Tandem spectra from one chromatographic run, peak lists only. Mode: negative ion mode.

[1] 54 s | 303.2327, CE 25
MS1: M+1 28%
303.233	100
267.074	84
301.220	16
144.886	14
110.937	14
110.928	13
258.171	12
228.986	11
227.805	11

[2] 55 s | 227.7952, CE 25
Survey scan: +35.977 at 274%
168.029	100
99.925	18
227.795	9
140.035	5
124.006	4
125.017	3
98.006	3
96.044	2

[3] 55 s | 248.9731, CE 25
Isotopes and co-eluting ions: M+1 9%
248.973	100
124.006	19
115.920	1
135.030	1
227.837	1
158.938	1
99.925	1
79.956	1

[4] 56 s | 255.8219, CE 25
124.006	100
219.845	27
166.017	11
196.026	11
176.027	6
119.034	4
101.023	3

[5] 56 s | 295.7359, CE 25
134.894	100
164.071	16
164.058	13
295.738	10
253.059	9
122.057	8
96.978	6
122.031	5

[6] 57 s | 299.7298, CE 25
198.991	100
240.014	39
263.890	33
112.984	20
96.959	19
261.892	18
138.970	18
168.029	12
196.024	11
136.891	7
270.025	7
134.893	7
78.918	6
127.003	5
138.018	5
212.019	5
129.018	4
211.938	4

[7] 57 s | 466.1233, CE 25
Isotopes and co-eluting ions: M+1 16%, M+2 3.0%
124.006	100
79.956	3

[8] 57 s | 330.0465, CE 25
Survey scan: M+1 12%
330.046	100
270.025	27
168.030	6
226.035	5
198.040	4
242.031	4
159.029	2
138.019	2
157.013	2
196.024	1
152.034	1
178.017	1
210.003	1
186.040	1
166.014	1
140.035	1
184.025	1
301.232	1

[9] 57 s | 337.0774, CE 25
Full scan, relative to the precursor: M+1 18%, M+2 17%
337.081	100
257.081	32
111.019	27
277.051	12
301.216	7
110.984	6
174.016	5
113.023	5
294.039	3
110.938	3
225.015	3
129.943	2
84.044	2
221.184	2

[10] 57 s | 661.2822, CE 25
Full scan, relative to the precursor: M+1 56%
514.284	100
661.280	30
124.006	4
227.058	3
301.219	2

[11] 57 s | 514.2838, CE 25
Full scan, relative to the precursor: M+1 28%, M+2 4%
514.284	100
128.567	1

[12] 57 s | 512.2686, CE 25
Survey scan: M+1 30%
512.268	100
128.063	1

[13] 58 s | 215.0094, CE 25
215.009	100
89.023	1
179.055	1

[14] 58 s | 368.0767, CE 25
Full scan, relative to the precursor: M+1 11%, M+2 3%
124.006	100
255.900	3
79.956	3
197.894	2

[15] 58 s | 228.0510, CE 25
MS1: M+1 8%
228.051	100
168.030	96
99.925	8
140.035	6
125.017	5
98.006	3
96.044	2
126.019	2

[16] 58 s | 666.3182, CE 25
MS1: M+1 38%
514.284	100

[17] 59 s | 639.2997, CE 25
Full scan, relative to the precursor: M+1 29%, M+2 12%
514.284	100
124.007	2

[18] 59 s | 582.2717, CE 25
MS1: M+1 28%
514.284	100
582.271	6
124.006	2

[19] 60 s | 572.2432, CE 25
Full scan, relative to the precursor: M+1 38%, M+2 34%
514.284	100
572.242	91
498.290	4
512.267	4
124.007	3

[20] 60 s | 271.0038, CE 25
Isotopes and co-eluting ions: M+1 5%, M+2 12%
124.006	100
271.004	8
173.009	3

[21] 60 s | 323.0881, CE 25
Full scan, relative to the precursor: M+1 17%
323.088	100
174.040	52
112.985	44
114.019	30
263.067	23
263.103	6
78.918	4
124.007	2
142.998	1

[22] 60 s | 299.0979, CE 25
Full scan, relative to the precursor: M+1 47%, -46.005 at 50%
253.093	100
152.029	20
151.025	14
89.023	12
119.034	9
101.023	9
124.007	8
179.055	7
118.050	5
263.069	4
293.677	3
114.054	3
152.002	3

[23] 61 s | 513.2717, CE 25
513.272	100
128.314	1
124.006	1

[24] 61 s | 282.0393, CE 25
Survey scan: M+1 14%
244.065	100
150.041	84
124.006	67
135.030	43
282.039	13
111.019	11
201.059	10
112.023	10
222.076	6
246.069	5
214.049	5
79.956	3
244.095	3
110.024	3
111.027	2

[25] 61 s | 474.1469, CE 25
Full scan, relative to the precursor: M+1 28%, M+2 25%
408.160	100
420.160	33
189.070	26
215.082	13
124.006	12
438.172	10
186.055	6
388.134	5
203.082	4
243.060	3
332.142	3
408.096	3
301.212	3
376.131	3
112.984	2
390.056	2

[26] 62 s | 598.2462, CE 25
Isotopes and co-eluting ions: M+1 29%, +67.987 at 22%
514.284	100
115.920	3
158.974	3

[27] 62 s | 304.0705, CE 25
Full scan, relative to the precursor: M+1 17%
124.006	100
157.036	10
148.022	9
256.081	5
151.025	4
236.093	4
79.956	3
110.035	3
215.973	3
268.076	3
99.925	2
227.891	2
304.075	2

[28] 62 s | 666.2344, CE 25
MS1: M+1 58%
514.284	100
582.272	10
112.984	6
124.006	4
498.289	4

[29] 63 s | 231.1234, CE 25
231.123	100
75.008	7
187.108	1
157.036	1

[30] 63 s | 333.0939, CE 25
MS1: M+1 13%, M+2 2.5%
89.023	100
243.062	31
297.113	6
200.056	5
112.985	4
110.024	2

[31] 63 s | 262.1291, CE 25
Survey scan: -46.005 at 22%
130.086	100
101.023	16
172.097	7
202.108	6
124.006	4
126.002	3
99.925	3
226.109	3
141.935	3

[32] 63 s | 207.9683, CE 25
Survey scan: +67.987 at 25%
124.006	100
139.983	3

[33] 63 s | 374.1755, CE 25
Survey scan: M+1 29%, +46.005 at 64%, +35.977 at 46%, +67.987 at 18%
189.070	100
374.174	88
169.097	47
332.164	31
141.066	27
298.160	22
172.043	11
130.050	11
201.124	8
147.059	7
300.139	7
326.171	7
257.132	7
226.832	6
284.162	6
243.062	6
256.148	5
84.008	5

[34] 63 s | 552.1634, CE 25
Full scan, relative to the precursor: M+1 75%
112.985	100
332.125	71
257.093	50
522.200	47
96.008	34
300.098	26
124.006	20
344.125	17
189.070	16
113.035	16
235.108	11
484.273	11
286.087	10
312.099	10
534.205	10
215.083	9
303.112	6
269.093	5

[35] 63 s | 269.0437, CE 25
89.023	100
269.046	16
179.055	2
173.008	2
119.034	2

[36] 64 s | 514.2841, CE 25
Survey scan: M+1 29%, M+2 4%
514.284	100
128.567	1

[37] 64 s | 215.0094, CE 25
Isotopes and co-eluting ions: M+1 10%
215.010	100
89.023	1

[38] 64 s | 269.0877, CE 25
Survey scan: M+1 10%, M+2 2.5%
89.023	100
179.055	2
119.034	2

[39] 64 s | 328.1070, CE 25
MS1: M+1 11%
148.043	100
124.007	21
89.023	18
119.034	9
101.023	9
191.995	9
113.024	7
179.055	7
244.065	5
118.050	3

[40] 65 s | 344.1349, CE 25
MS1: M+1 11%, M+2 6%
164.071	100
124.007	37
191.995	17
89.023	15
101.023	6
119.034	6
164.038	6
147.044	6
113.024	4
112.985	4
179.055	4
298.115	3
301.213	3
314.209	3
268.165	2
282.182	2

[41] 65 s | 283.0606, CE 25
283.064	100
151.025	33
103.039	25
268.037	23
112.984	4
89.023	3
193.036	2
265.179	1
215.010	1
268.005	1
97.930	1
255.065	1
239.164	1
124.006	1
265.147	1
101.024	1
113.024	1
150.041	1

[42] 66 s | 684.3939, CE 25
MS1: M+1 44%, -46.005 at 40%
638.389	100
411.236	12
514.284	11
453.282	8
516.283	8
606.363	7
340.223	4
227.116	4
129.066	4
227.839	4
227.816	3
112.985	3
484.319	2
591.594	2
113.070	2
339.124	2

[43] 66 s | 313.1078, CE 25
313.110	100
75.008	19
269.130	15
195.102	14
254.106	11
255.232	9
183.101	7
123.044	6
298.046	6
153.090	5
267.071	4
301.236	4
269.212	3
129.091	3
251.118	3
283.108	3
134.046	3
177.091	3

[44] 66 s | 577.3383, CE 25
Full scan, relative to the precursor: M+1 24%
89.023	100
226.943	9
547.286	5
301.227	4
493.244	4
172.071	3
197.230	3
110.939	3
388.150	3
424.181	2
179.925	2

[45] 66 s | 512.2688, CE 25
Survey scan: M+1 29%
512.268	100
128.063	1
406.298	1
191.994	1
124.006	1
128.075	1

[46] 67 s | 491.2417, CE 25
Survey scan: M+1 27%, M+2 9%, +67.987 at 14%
407.280	100
491.241	64
425.291	2
445.236	2
405.264	2
461.241	2

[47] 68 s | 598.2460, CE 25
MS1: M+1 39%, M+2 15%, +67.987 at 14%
514.284	100
115.920	2

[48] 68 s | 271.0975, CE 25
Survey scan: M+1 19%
271.097	100
136.016	4
124.007	3
107.013	2
203.082	1
99.925	1
135.008	1
256.073	1
89.023	1
109.028	1
135.030	1
115.920	1
225.064	1

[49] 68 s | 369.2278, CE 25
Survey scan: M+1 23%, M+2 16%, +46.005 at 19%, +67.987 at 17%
369.227	100
169.086	13
195.101	10
351.218	9
134.047	8
145.050	8
148.042	6
207.103	4
333.210	4
119.034	3
101.023	3
124.007	3
245.190	3
89.023	2
187.149	2
83.049	2

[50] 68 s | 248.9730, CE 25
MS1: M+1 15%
248.973	100
112.985	6
124.006	2
163.062	1
135.030	1
181.069	1
118.050	1
165.075	1

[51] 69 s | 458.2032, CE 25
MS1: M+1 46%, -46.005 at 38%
89.023	100
412.202	98
301.221	96
168.095	79
222.028	78

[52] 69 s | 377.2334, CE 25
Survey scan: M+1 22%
308.126	100
153.092	21
301.216	15
233.154	14
193.123	14
359.226	12
179.108	12
85.029	10
360.817	10
265.146	9
124.007	9
311.285	8

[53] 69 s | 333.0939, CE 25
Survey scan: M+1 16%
89.023	100
243.062	32
112.985	10
265.147	6
200.056	5
271.207	4
110.024	3
315.196	3

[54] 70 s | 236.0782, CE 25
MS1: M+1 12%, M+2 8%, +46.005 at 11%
236.078	100
79.938	35
124.006	31
132.048	26
188.111	16
164.071	7
89.023	3
204.105	3
116.053	2
116.034	2
103.919	2
147.044	1
231.074	1
88.039	1
108.011	1
172.134	1
168.044	1
87.924	1

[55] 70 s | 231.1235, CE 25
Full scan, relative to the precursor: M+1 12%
231.123	100
75.008	6
115.919	2
187.941	2
119.053	2
227.911	1
89.023	1
103.039	1
187.109	1
99.925	1
118.050	1
175.941	1
228.218	1
110.932	1
159.008	1
85.991	1

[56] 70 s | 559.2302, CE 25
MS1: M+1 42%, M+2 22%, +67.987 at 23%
475.267	100
407.282	12
112.984	9
110.948	5
409.712	5
221.218	5
517.216	4

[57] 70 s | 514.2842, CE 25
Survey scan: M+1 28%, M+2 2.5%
514.284	100

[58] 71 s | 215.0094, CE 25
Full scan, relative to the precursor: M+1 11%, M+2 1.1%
215.009	100
215.128	1
214.960	1
215.059	1
215.072	1
215.048	1
214.970	1

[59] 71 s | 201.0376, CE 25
89.023	100
201.037	11
156.077	9
139.112	5
115.020	4
131.081	3
183.102	3
114.055	2

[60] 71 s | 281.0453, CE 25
281.045	100
112.985	41
266.022	29
217.109	27
251.097	24
124.007	12
128.959	5
253.051	5
129.024	4
130.032	4
219.175	3
263.165	3
263.132	2

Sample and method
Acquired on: Thermo Q Exactive Plus Orbitrap
Preparation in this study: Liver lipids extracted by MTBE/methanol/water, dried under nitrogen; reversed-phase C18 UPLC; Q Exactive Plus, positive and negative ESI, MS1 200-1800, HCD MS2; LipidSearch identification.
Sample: run type: pooled QC; method: negative mode, reversed phase C18; chromatography: Reversed phase; ACQUITY UPLC CSH C18 (100 x 2.1mm,1.7um); material: Liver
Study: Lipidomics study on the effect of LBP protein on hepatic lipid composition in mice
